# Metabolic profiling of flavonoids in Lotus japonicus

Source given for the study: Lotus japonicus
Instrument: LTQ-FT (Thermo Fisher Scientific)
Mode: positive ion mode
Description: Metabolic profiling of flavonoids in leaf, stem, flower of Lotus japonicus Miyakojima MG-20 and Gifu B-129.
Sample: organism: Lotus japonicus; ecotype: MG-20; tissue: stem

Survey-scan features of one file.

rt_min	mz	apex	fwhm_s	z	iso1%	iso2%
22.81	540.2760	5.4e4	18	1	26	-
22.81	542.2126	4.5e4	26	1	27	-
22.81	412.1641	4.0e4	27	-	-	-
22.82	542.2228	3.5e5	26	2	54	-
22.82	672.7833	1.3e5	20	2	57	-
22.84	284.1102	4.1e5	9	-	-	-
22.84	279.1549	2.1e5	20	1	11	-
22.87	419.6485	6.0e4	27	-	-	-
22.92	550.2090	1.6e5	26	2	48	-
22.92	554.2061	9.2e4	25	-	-	-
22.96	789.2076	1.8e5	8	1	34	8
22.98	446.1630	8.1e4	11	1	17	-
22.98	441.2077	6.8e4	23	-	-	-
23.19	474.1728	1.3e5	10	1	22	-
23.26	811.1893	6.5e4	9	1	46	9
23.28	789.2075	2.5e5	9	1	39	10
23.50	416.1525	2.0e5	11	1	17	2
23.50	809.3154	6.1e4	8	1	31	8
23.51	411.1971	2.2e5	9	1	18	2
23.51	819.2180	5.6e4	8	1	43	11
23.53	530.1912	6.9e4	9	1	23	-
23.68	723.2024	6.3e4	10	1	37	8
23.82	819.2179	6.2e4	8	1	39	10
23.87	441.2077	5.8e4	10	1	18	-
23.87	446.1630	4.6e4	11	1	20	-
23.99	595.1443	4.2e4	13	1	31	-
24.08	773.2128	1.5e5	7	1	33	10
24.08	795.1946	5.7e4	7	1	36	10
24.41	795.1945	1.5e5	8	1	33	9
24.43	773.2127	4.7e5	8	1	38	10
24.43	449.1076	4.6e4	8	1	27	-
24.60	643.1499	3.9e4	8	1	24	8
24.73	205.0969	6.2e4	4	1	13	-
24.76	409.1868	6.7e4	11	1	23	-
24.78	205.0970	8.0e4	8	1	12	-
24.78	453.2957	6.8e4	12	-	-	-
24.83	1007.3119	7.0e4	9	1	49	16
24.84	799.2546	1.4e5	18	1	44	11
24.86	766.2657	1.4e5	9	1	36	9
25.04	595.1653	2.4e5	52	1	29	-
25.04	617.1472	6.0e4	42	1	27	6
25.09	614.1792	4.4e4	58	-	-	-
25.14	613.1758	1.6e5	55	-	-	-
25.59	718.2911	6.5e4	8	1	34	7
25.59	723.2464	5.3e4	8	1	33	11
26.12	579.1493	7.2e4	11	1	33	6
26.17	627.1551	9.3e4	9	1	30	5
26.36	789.2076	5.1e4	9	1	38	9
26.58	789.2077	1.9e5	8	1	31	10
26.67	627.1552	1.9e5	9	1	30	5
26.67	363.1396	7.4e4	7	1	15	-
26.68	786.1652	7.3e4	8	1	37	10
26.70	368.0951	4.5e4	13	1	18	-
26.92	439.1572	5.2e4	11	1	23	-
27.05	786.1650	6.1e4	8	1	31	-
27.17	741.2230	4.0e4	9	1	37	-
27.24	800.1807	4.8e4	8	1	37	8
27.31	614.1794	4.7e4	56	-	-	-
27.34	617.1473	6.2e4	45	-	-	-
27.36	613.1760	1.7e5	55	-	-	-
27.36	657.1657	5.0e4	8	1	31	-
27.50	595.1654	3.1e5	62	1	28	-
27.50	363.1396	2.6e5	9	1	17	2
27.50	368.0951	1.6e5	11	1	15	-
27.50	594.1662	9.4e4	9	-	-	-
27.50	753.1320	6.6e4	9	1	24	51
27.50	713.2008	5.3e4	9	1	35	11
27.50	597.1808	4.7e4	10	1	27	-
27.50	710.1921	4.0e4	7	2	56	-
27.50	602.1283	3.9e4	10	1	30	-
27.52	346.1132	2.2e5	12	1	15	-
27.52	745.1380	6.3e4	10	1	38	9
27.62	449.1079	2.7e5	10	1	23	2
27.78	919.2712	4.7e4	9	1	33	-
27.81	773.2123	4.6e6	10	1	33	8
27.81	386.6069	4.9e5	9	2	27	-
27.81	795.1952	2.9e5	23	1	36	10
27.81	611.1607	1.9e5	19	1	29	-
27.81	386.6024	1.6e5	11	2	35	-
27.81	257.7373	1.2e5	7	3	27	-
27.81	257.7384	1.2e5	9	3	27	-
27.81	257.7402	1.2e5	10	3	28	-
27.83	792.1868	7.6e4	12	2	69	-
27.89	814.9873	7.6e4	23	1	33	98
27.89	257.7405	4.2e4	4	-	-	-
27.89	818.9816	4.0e4	31	1	32	36
27.94	579.1494	4.0e4	11	1	34	-
27.97	264.1440	6.1e4	12	1	14	-
28.09	924.2370	5.3e4	9	1	48	13
28.11	902.2550	5.4e4	8	1	47	14
28.24	866.3325	2.0e5	8	1	35	7
28.28	406.1642	4.9e4	76	1	17	4
28.34	810.4138	1.1e5	931	-	-	-
28.36	902.2551	1.4e5	7	1	42	12
28.36	924.2371	1.0e5	8	1	39	13
28.60	611.1602	4.0e5	8	1	28	5
28.60	633.1422	7.2e4	9	1	28	6
28.68	845.2337	2.9e5	9	1	41	10
28.68	867.2153	1.3e5	8	1	39	11
28.75	759.1439	4.4e4	9	1	37	-
28.76	445.1613	5.9e4	8	1	18	4
28.78	880.3485	1.3e5	8	1	38	10
28.80	856.2862	5.3e4	7	1	36	10
28.85	779.2003	5.1e5	28	1	37	10
28.85	252.4054	1.1e5	3	-	-	-
28.88	378.0351	4.0e4	92	-	-	-
28.89	252.4059	1.6e5	9	3	24	-
28.89	433.1063	5.1e4	10	1	23	-
28.89	1154.2970	4.3e4	9	2	115	-
29.07	252.4072	3.7e5	9	-	-	-
29.07	814.9877	6.9e4	15	-	-	-
29.09	757.2174	1.1e7	10	1	30	7
29.09	378.6094	1.1e6	9	2	27	-
29.09	595.1659	5.6e5	10	1	29	5
29.09	433.1130	4.8e5	10	1	21	2
29.09	378.6051	3.4e5	11	2	37	-
29.09	252.7397	7.3e4	8	-	-	-
29.09	1081.3239	4.1e4	9	1	63	25
29.10	919.2716	5.6e4	10	1	47	13
29.12	252.4059	2.9e5	11	3	25	-
29.12	252.7433	6.2e4	10	-	-	-
29.13	760.2271	1.6e5	11	-	-	-
29.13	378.6169	6.7e4	7	-	-	-
29.15	816.9849	7.3e4	13	-	-	-
29.18	776.1921	9.5e4	26	2	73	-
29.24	544.2976	6.5e4	10	1	25	-
29.26	420.1798	4.2e4	74	-	-	-
29.28	556.2387	8.8e4	9	1	28	-
29.28	521.2016	6.7e4	9	1	24	3
29.30	561.1940	5.2e4	9	1	31	-
29.36	886.2604	1.9e5	8	1	44	13
29.38	908.2421	2.1e5	8	1	41	12
29.41	743.2024	2.0e5	9	1	34	10
29.48	609.2802	2.1e5	83	1	32	6
29.48	810.4140	1.1e5	92	2	80	-
29.49	365.1553	5.7e5	12	1	15	2
29.49	749.1694	1.7e5	13	1	34	-
29.49	757.1634	1.5e5	14	-	-	-
29.49	761.1586	5.1e4	13	1	31	8
29.49	719.2081	4.7e4	13	1	33	-
29.49	733.1970	4.5e4	15	1	33	-
29.49	715.2267	4.0e4	11	-	-	-
29.51	739.2141	6.2e4	13	1	31	8
29.52	370.1063	6.5e4	12	1	15	14
29.54	370.1107	4.3e5	13	1	15	2
29.54	787.2284	6.4e4	9	1	43	10
29.56	717.2320	2.2e5	12	1	32	8
29.56	714.2236	1.5e5	9	2	67	-
29.56	540.6629	1.4e5	12	2	47	-
29.56	759.1600	8.4e4	13	1	46	-
29.56	348.1288	6.4e4	12	1	18	-
29.56	758.1674	4.7e4	14	-	-	-
29.56	748.1616	4.4e4	13	-	-	-
29.56	712.2766	4.3e4	13	1	25	-
29.56	596.1818	4.2e4	11	1	21	-
29.56	548.6491	4.0e4	13	1	20	-
29.60	859.2495	4.3e4	13	1	46	13
29.62	627.1552	9.3e4	9	1	30	5
29.68	886.2601	5.3e5	8	1	43	12
29.68	908.2419	3.7e5	9	1	41	12
29.68	443.1309	4.5e4	8	2	39	-
29.68	454.1553	4.1e4	8	1	21	-
29.84	829.2390	1.8e5	8	1	44	-
29.84	851.2208	7.0e4	8	1	40	11
29.89	556.2386	4.6e4	11	1	30	-
29.91	870.2655	5.0e4	9	1	43	14
29.95	460.2175	2.8e5	10	1	21	2
29.95	465.1729	2.4e5	12	1	24	2
29.95	1123.6762	1.4e5	95	-	-	-
29.95	460.2102	3.9e4	9	1	25	11
30.02	859.2494	7.9e4	8	1	40	11
30.07	829.2389	5.7e5	9	1	39	12
30.07	414.6202	4.9e4	8	2	36	-
30.09	851.2207	1.8e5	9	1	42	11
30.12	743.2024	5.0e4	8	1	30	-
30.20	870.3016	1.2e5	8	1	41	12
30.20	735.2101	7.8e4	8	1	35	8
30.22	379.0998	5.2e4	11	1	19	-
30.30	1124.6795	9.2e4	93	1	44	-
30.38	375.1259	4.4e4	6	1	17	-
30.43	370.1706	4.8e4	11	1	17	-
30.43	375.1260	4.6e4	6	1	16	-
30.48	843.2544	1.5e5	8	1	41	12
30.48	865.2362	8.3e4	8	1	42	13
30.57	870.3016	4.5e4	7	1	50	12
30.70	503.0794	1.6e5	26	-	-	-
30.72	1015.1061	7.1e4	8	1	53	-
30.72	740.1160	6.0e4	7	2	77	-
30.72	985.1752	4.7e4	21	1	26	-
30.73	319.0446	2.1e5	5	-	-	-
30.73	816.9842	4.7e4	33	-	-	-
30.73	814.9871	4.5e4	36	-	-	-
30.80	643.1502	4.7e4	18	1	31	-
30.82	319.0447	2.7e5	7	1	16	2
30.82	482.0933	1.4e5	15	1	10	21
30.83	481.0970	6.7e6	15	1	16	1
30.83	240.5488	7.6e5	13	1	1	-
30.83	240.5471	2.4e5	16	2	35	-
30.83	961.1872	1.0e5	17	1	51	15
30.96	983.1692	3.3e5	21	1	46	-
30.96	740.1160	5.7e4	10	1	35	-
30.96	1023.1005	4.9e4	12	-	-	-
31.04	810.9159	7.6e4	19	1	15	-
31.05	595.1655	1.2e5	8	1	28	5
31.05	1229.2785	4.0e4	9	1	45	25
31.07	727.2075	3.8e5	9	1	34	7
31.09	749.1895	4.2e4	8	1	41	8
31.12	843.2547	1.3e5	8	1	45	13
31.12	810.4141	9.0e4	19	1	36	-
31.12	1124.6799	6.7e4	18	-	-	-
31.12	865.2366	5.7e4	7	1	40	12
31.19	985.1752	5.0e4	19	1	24	-
31.19	740.6177	4.1e4	8	2	53	-
31.20	1023.1005	4.8e4	18	-	-	-
31.25	481.0970	5.8e6	13	1	16	1
31.25	240.5488	6.5e5	12	1	1	-
31.25	482.0932	1.1e5	14	1	10	20
31.28	240.5471	2.0e5	14	2	35	-
31.30	319.0447	2.2e5	14	1	17	2
31.30	961.1871	5.1e4	15	-	-	-
31.38	983.1691	3.2e5	19	1	44	-
31.38	1015.1063	7.3e4	19	-	-	-
31.38	740.1160	5.1e4	19	-	-	-
31.38	980.1605	4.4e4	17	2	91	-
31.46	704.2805	4.7e4	9	1	36	-
31.48	1113.2320	8.6e4	8	1	51	22
31.49	1243.2943	5.8e4	8	1	60	24
31.49	449.1078	3.9e4	9	1	22	-
31.51	611.1602	1.1e6	9	1	27	5
31.51	633.1423	1.0e5	10	1	30	6
31.51	305.5805	9.8e4	9	2	22	-
31.51	305.5779	4.4e4	10	2	50	-
31.54	843.2548	1.8e5	9	1	42	12
31.54	865.2368	6.5e4	9	1	41	11
31.54	924.2761	6.1e4	8	1	46	15
31.67	480.1684	1.9e5	9	1	25	5
31.76	749.1895	4.6e4	7	1	32	-
31.77	727.2076	2.7e5	8	1	33	8
31.84	611.1473	2.9e5	11	1	31	-
31.84	1245.3002	6.0e4	11	-	-	-
31.86	633.1422	1.4e5	15	1	31	7
31.86	1221.3125	6.5e4	10	1	59	27
31.87	611.1599	2.8e6	11	1	27	4
31.87	305.5804	2.7e5	11	2	20	-
31.87	305.5778	1.2e5	11	2	45	-
31.87	449.1077	1.1e5	10	1	21	-
31.87	203.7197	5.9e4	11	3	24	-
31.87	203.7218	5.7e4	11	3	25	-
31.87	203.7206	5.6e4	10	3	26	-
31.89	1243.2940	2.4e5	11	1	56	-
31.97	658.1691	4.1e4	16	-	-	-
32.02	657.1658	1.2e5	17	-	-	-
32.02	799.2284	1.2e5	9	1	37	10
32.02	821.2102	4.0e4	9	1	46	11
32.24	757.2179	6.9e4	9	1	36	9
32.36	480.1684	1.5e5	10	1	22	4
32.36	829.2389	6.2e4	11	1	38	11
32.60	303.0494	5.8e4	5	1	19	-
32.62	487.0845	1.5e5	16	1	24	3
32.62	463.1233	5.9e4	12	1	26	6
32.63	465.1024	1.6e6	12	1	21	2
32.63	951.1792	3.2e5	12	1	48	15
32.63	232.5514	1.7e5	10	-	-	-
32.63	1089.2704	1.4e5	8	1	62	21
32.63	232.5497	7.6e4	10	2	27	-
32.63	1111.2530	5.6e4	9	1	54	16
32.63	716.1236	5.5e4	10	2	67	-
32.66	465.0956	1.9e5	12	1	23	10
32.66	303.0498	9.2e4	8	1	12	-
32.66	666.2324	7.9e4	11	1	37	6
32.66	983.1165	6.6e4	11	1	48	18
32.68	991.1108	4.5e4	10	-	-	-
32.70	630.2436	2.2e5	10	1	31	5
32.79	1113.2323	4.1e4	6	1	52	15
32.86	451.0870	4.0e5	11	1	22	1
32.87	451.0799	5.1e4	11	1	21	11
32.89	1099.2166	5.4e4	12	1	54	19
32.91	629.1614	1.2e5	15	-	-	-
32.91	303.0499	6.7e4	13	-	-	-
32.94	649.1373	2.6e5	16	1	30	6
32.94	313.5751	9.9e4	14	2	48	-
32.94	1253.3024	8.5e4	12	1	62	21
32.94	1307.2218	3.9e4	14	1	62	34
32.96	627.1550	2.6e6	14	1	25	-
32.96	313.5779	2.7e5	14	1	2	-
32.96	1275.2847	1.4e5	14	1	66	26
32.96	209.0523	6.6e4	13	3	20	-
32.96	209.0514	6.2e4	13	3	21	-
32.96	209.0536	5.4e4	14	3	24	-
33.07	655.1868	5.6e4	8	1	30	-
33.12	581.1499	5.4e5	10	1	29	5
33.12	445.1340	4.5e4	11	1	19	-
33.13	1211.3047	2.5e5	11	-	-	-
33.13	680.2481	1.5e5	8	1	31	6
33.13	1197.2893	7.5e4	10	1	62	26
33.13	814.9873	5.2e4	12	1	29	84
33.15	595.1650	4.1e6	12	1	27	4
33.15	297.5829	4.2e5	10	2	19	-
33.15	297.5803	1.7e5	10	2	46	-
33.15	433.1129	1.3e5	10	1	21	-
33.15	1213.3109	6.1e4	11	1	30	12
33.21	1212.3082	1.6e5	11	-	-	-
33.23	617.1475	1.9e5	15	1	31	6
33.23	697.1608	4.9e4	12	1	33	-
33.25	644.2593	2.0e5	8	1	33	4
33.54	680.2478	6.1e4	9	1	32	6
33.54	627.1551	5.5e4	10	1	32	-
33.61	303.0496	4.7e4	4	-	-	-
33.64	487.0845	1.4e5	14	1	21	2
33.64	232.5514	1.4e5	10	1	1	-
33.64	232.5497	6.1e4	9	2	27	-
33.64	716.1237	4.4e4	9	1	31	-
33.66	303.0496	6.3e4	4	1	18	-
33.66	991.1108	4.4e4	9	1	47	46
33.67	951.1792	2.9e5	10	1	49	15
33.67	983.1164	6.2e4	9	1	50	15
33.69	465.1024	1.4e6	10	1	21	2
33.76	641.1710	3.6e5	21	1	31	5
33.77	663.1528	1.0e5	10	1	28	-
33.84	1081.2421	4.2e4	6	1	45	15
33.90	1211.3049	2.9e5	16	-	-	-
33.92	1213.3114	7.2e4	16	1	32	-
33.93	297.5829	7.2e5	11	2	18	-
33.93	596.1569	2.0e5	13	-	-	-
33.95	595.1649	6.8e6	12	1	26	4
33.95	297.5803	2.7e5	12	2	48	-
33.95	433.1129	2.2e5	11	1	22	-
33.95	814.9875	7.5e4	14	1	33	91
33.95	298.0825	6.9e4	12	2	20	-
33.95	757.2183	6.1e4	8	1	37	-
34.01	1243.2425	3.9e4	14	1	57	27
34.03	1212.3086	1.8e5	16	-	-	-
34.03	911.2180	4.9e4	14	2	84	-
34.04	617.1476	2.0e5	20	1	30	5
34.04	813.2444	1.1e5	8	1	43	12
34.28	843.2548	7.6e4	7	1	42	10
34.31	625.1761	3.1e5	8	1	29	5
34.36	814.9872	4.4e4	13	-	-	-
34.37	297.5829	4.0e5	10	2	19	-
34.37	1211.3046	1.3e5	12	1	59	24
34.39	595.1650	3.8e6	10	1	27	4
34.39	449.1078	3.5e5	11	1	23	3
34.39	741.2233	1.7e5	9	1	37	9
34.39	297.5804	1.6e5	10	2	49	-
34.39	449.1009	4.8e4	11	1	23	9
34.41	1189.3232	1.1e5	10	1	55	23
34.45	493.1915	4.3e4	8	1	20	12
34.47	515.1733	4.6e4	9	1	23	-
34.48	510.2180	4.9e4	9	1	21	-
34.57	481.0974	1.6e5	10	1	22	2
34.62	741.2230	1.7e5	8	1	34	9
34.73	933.2649	4.9e4	12	1	49	-
34.75	282.5777	1.2e5	9	2	19	-
34.75	587.1368	1.1e5	9	1	26	6
34.75	433.1128	5.3e4	10	1	25	-
34.76	565.1547	1.3e6	9	1	27	4
34.76	1151.2833	1.2e5	6	1	59	23
34.76	282.5753	5.0e4	9	2	45	-
34.81	1197.2887	6.9e4	8	1	56	22
34.84	287.0548	4.3e4	4	-	-	-
34.88	611.1473	1.5e5	18	-	-	-
34.88	1243.2940	1.1e5	16	1	58	-
34.88	613.1665	6.3e4	18	1	20	-
34.88	1238.3389	4.8e4	16	1	66	24
34.99	611.1601	1.3e6	18	1	27	-
34.99	449.1077	9.0e4	16	1	24	-
34.99	612.1507	4.6e4	17	-	-	-
35.01	633.1422	2.4e5	19	1	29	5
35.01	305.5805	1.2e5	17	2	23	-
35.01	305.5779	5.3e4	17	2	50	-
35.15	376.0380	4.0e4	67	-	-	-
35.17	741.2230	6.0e5	9	1	35	8
35.17	370.6121	5.1e4	8	2	32	-
35.17	433.1128	4.6e4	8	1	21	-
35.19	763.2050	1.2e5	9	1	34	8
35.26	350.1441	4.3e4	4	-	-	-
35.34	565.1548	4.8e4	9	1	29	-
35.36	350.1444	9.3e4	10	1	15	-
35.52	599.1966	6.0e5	10	1	29	4
35.52	621.1786	9.3e4	10	1	32	6
35.52	581.1862	5.2e4	8	1	28	-
35.52	299.5987	4.7e4	9	2	26	-
35.62	538.2282	1.6e5	8	1	28	8
35.62	543.1835	7.0e4	9	1	27	7
35.62	540.2437	4.6e4	9	1	27	-
35.64	503.1910	2.3e5	9	1	25	3
35.67	681.1658	2.2e5	9	1	33	8
35.69	595.1656	5.7e4	10	1	29	6
35.74	374.1444	7.3e4	7	1	16	-
35.74	487.2148	4.3e4	9	1	29	-
35.87	492.2437	6.4e4	10	1	24	-
35.87	497.1990	4.1e4	10	1	24	-
35.89	1123.6763	1.5e5	169	1	67	-
36.01	827.2596	3.6e5	11	1	40	11
36.01	849.2414	1.0e5	12	1	39	12
36.07	376.0380	3.9e4	64	-	-	-
36.29	519.2410	4.1e4	12	1	26	-
36.31	857.2700	3.0e5	10	1	40	11
36.31	879.2520	7.8e4	10	1	49	14
36.39	610.2837	4.9e4	292	1	21	-
